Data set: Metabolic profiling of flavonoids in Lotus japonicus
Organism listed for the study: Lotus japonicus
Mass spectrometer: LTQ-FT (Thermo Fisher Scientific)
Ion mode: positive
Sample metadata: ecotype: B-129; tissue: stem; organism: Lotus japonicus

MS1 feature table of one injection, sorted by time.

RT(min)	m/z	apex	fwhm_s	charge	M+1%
19.18	279.086	1.2e4	12	-	-
19.18	466.130	8.6e3	14	-	-
19.20	421.621	2.3e4	20	-	-
19.20	549.675	8.2e3	13	-	-
19.21	543.176	1.4e4	20	-	-
19.21	545.674	1.4e4	19	-	-
19.21	260.113	1.3e4	5	-	-
19.21	259.609	1.2e4	12	-	-
19.21	273.089	9.5e3	16	-	-
19.21	446.124	8.7e3	16	-	-
19.21	546.669	8.4e3	16	-	-
19.23	541.190	3.5e4	19	1	19
19.23	538.182	3.4e4	19	-	-
19.23	551.674	2.3e4	19	1	52
19.23	269.096	2.0e4	15	-	-
19.23	508.190	1.7e4	13	1	34
19.23	249.206	1.2e4	5	-	-
19.23	530.705	9.4e3	16	-	-
19.25	376.038	2.0e4	17	-	-
19.25	422.620	1.7e4	19	-	-
19.25	547.183	1.4e4	13	-	-
19.25	408.633	1.3e4	10	-	-
19.26	298.069	2.0e4	14	-	-
19.26	270.602	1.3e4	17	2	40
19.26	259.610	1.1e4	8	-	-
19.28	283.098	2.2e4	9	1	15
19.28	486.208	9.8e3	15	-	-
19.29	269.097	1.5e4	15	-	-
19.31	753.165	9.6e3	12	-	-
19.33	304.641	1.1e4	49	-	-
19.33	611.287	1.1e4	36	-	-
19.34	309.997	1.4e4	11	-	-
19.36	235.180	1.1e4	6	-	-
19.36	570.710	1.1e4	8	2	43
19.39	376.038	2.1e4	12	-	-
19.39	606.200	8.8e3	9	-	-
19.41	347.131	8.9e3	9	-	-
19.41	606.236	8.2e3	8	-	-
19.42	378.035	2.0e4	27	1	19
19.44	249.206	1.4e4	17	-	-
19.46	308.000	1.5e4	26	-	-
19.48	309.997	1.3e4	11	-	-
19.48	235.180	1.3e4	12	1	19
19.49	1118.720	8.5e3	23	-	-
19.51	812.989	8.9e3	15	1	34
19.53	1125.682	2.3e4	30	-	-
19.53	816.984	1.8e4	14	-	-
19.53	271.188	1.5e4	15	1	18
19.55	814.987	1.7e4	16	-	-
19.55	818.981	9.7e3	15	-	-
19.58	309.997	1.5e4	14	-	-
19.60	501.205	9.2e3	7	-	-
19.60	889.193	8.9e3	13	1	44
19.61	518.194	1.6e4	5	2	33
19.61	388.641	1.4e4	5	-	-
19.61	249.206	1.4e4	7	-	-
19.63	283.097	1.6e4	6	-	-
19.63	523.187	8.9e3	7	-	-
19.64	572.129	1.4e4	12	-	-
19.64	537.247	8.2e3	5	-	-
19.66	433.607	1.6e4	15	2	53
19.66	270.598	1.1e4	11	-	-
19.66	841.741	1.1e4	9	-	-
19.66	868.188	9.0e3	16	-	-
19.68	421.124	2.1e4	27	-	-
19.68	422.122	1.4e4	6	-	-
19.68	530.704	9.6e3	6	-	-
19.69	278.142	2.6e4	7	-	-
19.69	408.633	2.0e4	17	-	-
19.69	270.600	1.6e4	26	-	-
19.69	547.179	1.1e4	12	-	-
19.69	660.750	1.0e4	5	-	-
19.69	204.318	8.5e3	7	-	-
19.71	416.619	1.2e4	28	-	-
19.72	541.189	3.1e4	11	-	-
19.72	298.068	2.3e4	8	-	-
19.72	269.346	1.1e4	11	-	-
19.74	414.137	1.7e4	6	-	-
19.74	667.744	1.3e4	21	-	-
19.74	279.086	1.1e4	12	-	-
19.75	269.347	1.4e4	24	-	-
19.77	278.143	2.5e4	19	-	-
19.77	269.094	1.6e4	19	-	-
19.77	242.102	1.2e4	15	-	-
19.77	204.320	9.0e3	20	-	-
19.78	211.084	1.6e4	14	-	-
19.78	531.197	1.4e4	17	-	-
19.78	540.187	1.3e4	6	-	-
19.78	273.089	9.0e3	17	-	-
19.80	843.323	3.4e4	7	-	-
19.80	681.271	2.4e4	7	-	-
19.80	551.674	2.0e4	21	1	47
19.80	860.349	1.9e4	9	-	-
19.80	865.305	1.3e4	10	-	-
19.81	541.190	3.1e4	12	1	30
19.81	619.218	2.0e4	14	-	-
19.81	211.083	2.0e4	15	-	-
19.81	584.218	1.8e4	10	-	-
19.81	211.081	1.2e4	15	-	-
19.81	546.167	1.1e4	24	2	60
